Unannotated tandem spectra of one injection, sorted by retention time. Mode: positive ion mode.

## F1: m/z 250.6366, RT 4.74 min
183.1034 (6); 196.1118 (24); 197.1186 (100); 198.1219 (12); 211.1333 (11); 212.1391 (4)

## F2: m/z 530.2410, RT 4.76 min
182.0976 (5); 183.1032 (34); 184.0878 (9); 197.1174 (7); 211.0985 (11); 224.1069 (13); 225.1142 (100); 226.1172 (15); 241.1084 (14)

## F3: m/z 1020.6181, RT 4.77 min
183.1051 (4); 197.1201 (25); 198.1276 (4); 210.0938 (5); 211.0981 (34); 212.1017 (7); 225.1120 (12); 482.2197 (8); 484.2357 (3); 485.3746 (10); 500.2266 (17); 501.2292 (6); 502.2426 (5); 503.3885 (10); 504.3904 (6); 508.2338 (3); 521.2052 (16); 521.3969 (99); 522.2133 (100); 522.3993 (30); 523.2165 (35); 523.4041 (3); 524.2250 (9); 534.2139 (7); 535.2139 (5)

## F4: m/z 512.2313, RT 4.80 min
183.1028 (24); 184.0870 (6); 224.1078 (8); 225.1137 (100); 226.1172 (13)

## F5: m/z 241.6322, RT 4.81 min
97.0474 (4); 98.0557 (25); 106.0707 (11); 131.0743 (3); 144.0438 (5); 146.0610 (5); 166.0741 (10); 170.0945 (3); 177.0832 (3); 182.0978 (9); 183.1014 (7); 195.1056 (6); 196.1151 (10); 197.1196 (100); 198.1221 (21); 210.1283 (4); 211.1337 (20); 212.1400 (7); 214.1172 (4)

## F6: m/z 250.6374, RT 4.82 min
98.0559 (34); 99.0611 (6); 106.0713 (17); 144.0455 (3); 163.0629 (4); 166.0767 (4); 172.0401 (7); 182.0955 (4); 183.1055 (4); 195.1036 (3); 196.1125 (15); 197.1193 (100); 198.1226 (16); 210.1284 (4); 211.1346 (25); 212.1395 (7); 214.1215 (4)

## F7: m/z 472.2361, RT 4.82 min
182.0971 (11); 183.1033 (100); 184.1066 (14)

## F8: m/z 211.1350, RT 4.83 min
119.0880 (4); 129.0725 (2); 143.0812 (3); 153.0682 (4); 154.0740 (4); 165.0735 (6); 166.0767 (26); 167.0205 (3); 167.0871 (7); 168.0912 (26); 169.0956 (8); 179.0866 (2); 182.1004 (4); 194.0956 (10); 195.1044 (79); 195.1651 (3); 196.1107 (31); 199.0766 (14); 209.1182 (5); 211.1351 (100)

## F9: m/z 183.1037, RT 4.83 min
104.0649 (6); 128.0612 (12); 130.9536 (7); 140.0657 (9); 141.0711 (5); 142.0778 (11); 143.0722 (13); 144.0777 (11); 148.9594 (5); 153.0632 (7); 154.0729 (23); 155.0838 (8); 163.0622 (4); 165.0691 (18); 166.0758 (58); 167.0725 (23); 168.0806 (35); 169.0700 (7); 180.0810 (22); 181.0855 (37); 183.1030 (100)

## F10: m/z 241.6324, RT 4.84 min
85.0135 (4); 98.0557 (20); 99.0629 (10); 103.0534 (4); 106.0714 (10); 115.0538 (4); 117.0592 (5); 133.1017 (4); 143.0813 (5); 144.0459 (11); 145.0666 (4); 155.0852 (6); 158.0613 (5); 158.1595 (4); 162.0590 (4); 163.0536 (5); 165.0697 (4); 166.0737 (8); 167.0938 (5); 172.1112 (4); 182.0974 (8); 183.0072 (4); 183.1021 (15); 184.1052 (5); 196.0696 (4); 196.1139 (18); 197.1187 (100); 198.1221 (25); 199.1211 (4); 200.0713 (7); 210.1321 (6); 211.1356 (29); 212.1419 (5); 214.1227 (7); 215.0619 (4); 229.0811 (4)

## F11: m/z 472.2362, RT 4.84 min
182.0974 (12); 183.1034 (100); 184.1068 (13)

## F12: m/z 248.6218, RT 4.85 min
98.0560 (12); 106.0705 (13); 116.0504 (4); 144.0452 (4); 155.0784 (3); 156.0915 (4); 166.0752 (8); 167.0808 (5); 172.0401 (6); 181.0920 (4); 182.0968 (8); 183.1011 (11); 184.1119 (4); 195.1054 (4); 196.1129 (19); 197.1192 (100); 198.1229 (10); 210.1299 (10); 211.1348 (33); 212.1393 (5); 214.1217 (7); 225.1122 (3)

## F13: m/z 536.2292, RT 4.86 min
125.0585 (4); 140.0686 (4); 157.1084 (4); 163.1126 (4); 166.0822 (4); 180.1090 (2); 183.1040 (39); 184.1057 (7); 185.0910 (3); 187.1545 (3); 196.1095 (8); 197.1191 (55); 198.1228 (5); 203.1161 (3); 203.1371 (4); 211.0968 (4); 211.1349 (13); 225.1137 (25); 226.1175 (10); 227.0860 (2); 227.1176 (3); 228.0850 (4); 229.0922 (48); 230.0908 (12); 234.1272 (3); 235.1443 (5); 253.1967 (3); 262.0512 (3); 263.0575 (29); 264.0612 (4); 341.2549 (3); 353.2488 (3); 374.0709 (2); 533.3163 (3); 534.3302 (5); 536.2289 (100)

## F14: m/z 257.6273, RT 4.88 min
156.0934 (8); 157.0993 (6); 166.0773 (7); 168.0891 (5); 169.0939 (5); 171.1017 (4); 172.0389 (7); 181.0896 (3); 182.0966 (17); 183.1033 (100); 184.0877 (33); 184.1084 (23); 185.0903 (5); 185.1103 (5); 197.1189 (5); 215.0879 (3); 225.1147 (24); 226.1222 (5)

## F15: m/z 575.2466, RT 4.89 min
183.1034 (10); 197.1182 (7); 211.1346 (6); 214.0661 (6); 215.0766 (39); 216.0793 (10); 225.1147 (7); 301.1025 (10); 302.1076 (100); 303.1106 (14); 304.1071 (4)

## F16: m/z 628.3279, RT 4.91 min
110.0741 (5); 120.0810 (3); 147.1131 (8); 173.0905 (7); 180.0763 (3); 182.0954 (11); 183.1035 (47); 184.1047 (7); 196.1117 (12); 197.1193 (48); 198.1250 (8); 199.0982 (5); 208.0761 (13); 209.0832 (100); 210.0866 (18); 211.0969 (5); 211.1327 (7); 212.1379 (3); 220.1159 (4); 225.1113 (8); 226.1194 (4); 322.2041 (8); 335.1385 (4); 343.1441 (4); 355.1922 (11); 356.1895 (5); 625.0374 (3); 628.3260 (5)

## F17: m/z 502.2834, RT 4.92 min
196.1128 (14); 197.1191 (100); 198.1225 (13); 210.1284 (8); 211.0986 (10); 211.1348 (78); 212.1388 (13); 487.2586 (4); 502.2833 (58)

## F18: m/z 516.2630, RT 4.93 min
183.1022 (23); 184.0892 (6); 197.1183 (8); 211.1341 (8); 224.1088 (9); 225.1145 (100); 226.1170 (18); 227.0952 (3); 227.1227 (3)

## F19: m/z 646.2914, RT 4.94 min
183.1028 (4); 196.1133 (9); 197.1192 (100); 198.1223 (14); 211.1350 (22); 226.1158 (3); 470.2577 (12); 471.2621 (6)

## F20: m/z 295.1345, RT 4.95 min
88.0226 (5); 128.0542 (4); 146.0592 (4); 164.0714 (6); 166.0775 (3); 172.0397 (7); 174.0523 (8); 180.0840 (3); 181.0899 (4); 182.1000 (5); 183.1038 (86); 184.1044 (13); 197.1207 (5); 213.0564 (3); 214.0695 (18); 215.0752 (100); 216.0831 (10); 217.0733 (7); 225.1151 (10); 233.1156 (4); 239.0898 (3); 256.1343 (3); 271.1027 (9); 274.1429 (4); 282.0334 (3)

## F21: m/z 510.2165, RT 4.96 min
183.0806 (5); 183.1039 (20); 184.0870 (15); 197.1180 (3); 211.0992 (4); 224.1081 (25); 225.1141 (100); 226.1172 (9)

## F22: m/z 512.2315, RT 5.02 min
183.1033 (30); 184.0882 (10); 224.1081 (11); 225.1142 (100); 226.1176 (12)

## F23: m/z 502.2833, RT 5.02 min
197.1192 (27); 198.1229 (5); 210.1285 (5); 211.1349 (100); 212.1381 (21); 500.2675 (10)

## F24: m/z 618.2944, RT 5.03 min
182.0978 (11); 183.1036 (95); 184.1065 (15); 195.1032 (4); 196.1103 (4); 206.0980 (12); 207.1032 (100); 208.1071 (11); 224.1096 (7); 225.1141 (69); 226.1186 (11); 237.1153 (7); 249.1147 (18); 250.1160 (4); 289.9416 (4); 291.1257 (6); 309.1362 (16); 310.1393 (4); 327.1477 (4); 331.9527 (5); 345.1568 (32); 346.1588 (5); 393.9732 (9); 413.9795 (7); 415.9734 (4); 455.9891 (7); 475.9978 (10); 477.9919 (15); 498.2518 (15); 499.2567 (6); 522.2540 (8); 523.2562 (3); 540.0075 (44); 558.0209 (15); 582.2689 (4); 600.2847 (3)

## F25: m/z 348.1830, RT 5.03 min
196.1135 (14); 197.1193 (100); 198.1236 (17); 348.1843 (5)

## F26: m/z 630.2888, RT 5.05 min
183.1012 (14); 196.1136 (16); 197.1197 (100); 198.1212 (11); 199.1273 (4); 209.0804 (5); 211.0974 (11); 211.1339 (13); 212.1014 (3); 224.1090 (5); 225.1144 (22); 311.0722 (6)

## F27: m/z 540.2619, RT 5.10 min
162.1131 (34); 179.0931 (3); 182.0959 (7); 183.1037 (100); 184.1064 (26); 211.1360 (4); 220.1132 (8); 234.1289 (11); 235.1353 (85); 236.1425 (39); 237.1459 (8); 251.1307 (4); 253.1446 (5); 262.0543 (4); 263.0608 (45); 264.0640 (11); 265.0596 (6); 398.2000 (31); 399.2024 (9); 426.1920 (8); 483.2197 (4); 540.2646 (34)

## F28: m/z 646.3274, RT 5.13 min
183.1036 (5); 197.1198 (5); 210.1279 (13); 211.1349 (100); 212.1384 (18); 484.2724 (8); 628.3120 (11); 629.3221 (5)

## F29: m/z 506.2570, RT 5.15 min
85.0653 (2); 101.0751 (2); 135.1161 (2); 145.1029 (1); 147.0448 (1); 183.1035 (5); 187.1477 (2); 189.0904 (2); 190.1684 (1); 193.0718 (2); 197.1178 (10); 199.0997 (2); 209.1389 (2); 211.1324 (4); 221.1153 (2); 225.1132 (2); 227.1429 (2); 229.1576 (3); 233.1208 (9); 234.1263 (39); 235.1291 (6); 240.1703 (1); 243.9794 (1); 266.1182 (9); 287.2047 (2); 307.2605 (2); 313.2385 (2); 333.1437 (2); 335.2312 (2); 353.2501 (2); 356.3084 (2); 357.3111 (3); 371.2640 (2); 396.1700 (2); 503.3171 (1); 506.2569 (100)

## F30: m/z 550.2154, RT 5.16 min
195.1037 (42); 196.1110 (50); 197.1144 (7); 213.1146 (3); 276.0706 (9); 277.0767 (100); 278.0803 (14); 279.0761 (5)

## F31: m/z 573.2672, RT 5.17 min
196.1128 (13); 197.1190 (100); 198.1229 (16); 211.1360 (7)

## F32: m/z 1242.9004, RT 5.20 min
355.2654 (39); 356.2675 (11); 373.2758 (100); 374.2791 (25); 375.2819 (4); 391.2861 (13); 426.3236 (83); 427.3274 (19); 428.3285 (4); 431.2778 (4); 799.5748 (7); 800.5775 (4); 817.5857 (52); 818.5908 (27); 819.5926 (7); 834.6119 (5)

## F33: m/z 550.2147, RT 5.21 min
183.1037 (4); 194.0972 (6); 195.1035 (43); 196.1115 (55); 197.1146 (7); 213.1132 (6); 276.0695 (13); 277.0759 (100); 278.0798 (18); 279.0791 (5)

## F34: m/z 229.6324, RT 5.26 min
77.0392 (8); 91.0569 (9); 118.0674 (5); 119.0388 (5); 119.0709 (5); 119.0839 (6); 124.9892 (7); 128.0607 (5); 128.9855 (12); 129.0368 (8); 132.0429 (11); 134.9924 (7); 137.1293 (6); 146.9985 (5); 153.0703 (7); 154.0758 (6); 156.0883 (6); 161.0962 (5); 164.0690 (6); 165.0083 (8); 165.0740 (22); 166.0768 (56); 167.0862 (8); 168.0872 (7); 171.0947 (5); 178.0663 (6); 180.0908 (6); 181.0910 (9); 181.9512 (5); 182.0985 (16); 183.1036 (100); 184.1078 (17); 197.1238 (5); 199.0740 (17); 226.1030 (5)

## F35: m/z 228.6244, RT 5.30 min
129.0348 (4); 146.0608 (3); 147.0461 (4); 163.0639 (4); 165.0705 (6); 166.0765 (34); 167.0813 (9); 168.0809 (3); 174.0558 (8); 181.0877 (8); 182.0965 (14); 183.1033 (100); 184.1076 (22); 199.0747 (17); 200.0787 (3)

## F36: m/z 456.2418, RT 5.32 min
182.0972 (34); 183.1042 (100); 184.1069 (37)

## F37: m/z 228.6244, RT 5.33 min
129.0332 (4); 131.0727 (3); 147.0451 (4); 163.0647 (3); 165.0701 (8); 166.0765 (32); 167.0797 (10); 168.0824 (4); 174.0556 (9); 181.0885 (9); 182.0976 (20); 183.1032 (100); 184.1080 (14); 199.0745 (16); 200.0780 (3)

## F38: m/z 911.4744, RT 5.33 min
182.0973 (16); 183.1033 (100); 184.1065 (15); 197.1181 (3); 458.3259 (41); 459.3276 (10)

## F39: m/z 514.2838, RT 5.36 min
183.1040 (6); 196.1113 (14); 197.1189 (5); 211.0996 (7); 211.1351 (12); 212.1071 (21); 213.1137 (89); 214.1178 (7); 225.1148 (7); 226.1242 (11); 227.1300 (100); 228.1335 (16); 241.1456 (4); 499.2607 (14); 512.2980 (6); 514.2828 (81)

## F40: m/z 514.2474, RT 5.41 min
182.0968 (4); 183.1036 (30); 184.0878 (7); 197.1194 (10); 224.1081 (10); 225.1143 (100); 226.1179 (14); 257.1398 (3)

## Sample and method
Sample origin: Mus musculus
Acquired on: impact
This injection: material: caecum tissue; health: healthy; method: C18 RP-UHPLC, Bruker Maxis Impact, positive ESI; extract: methanol-water (1:1)
Title: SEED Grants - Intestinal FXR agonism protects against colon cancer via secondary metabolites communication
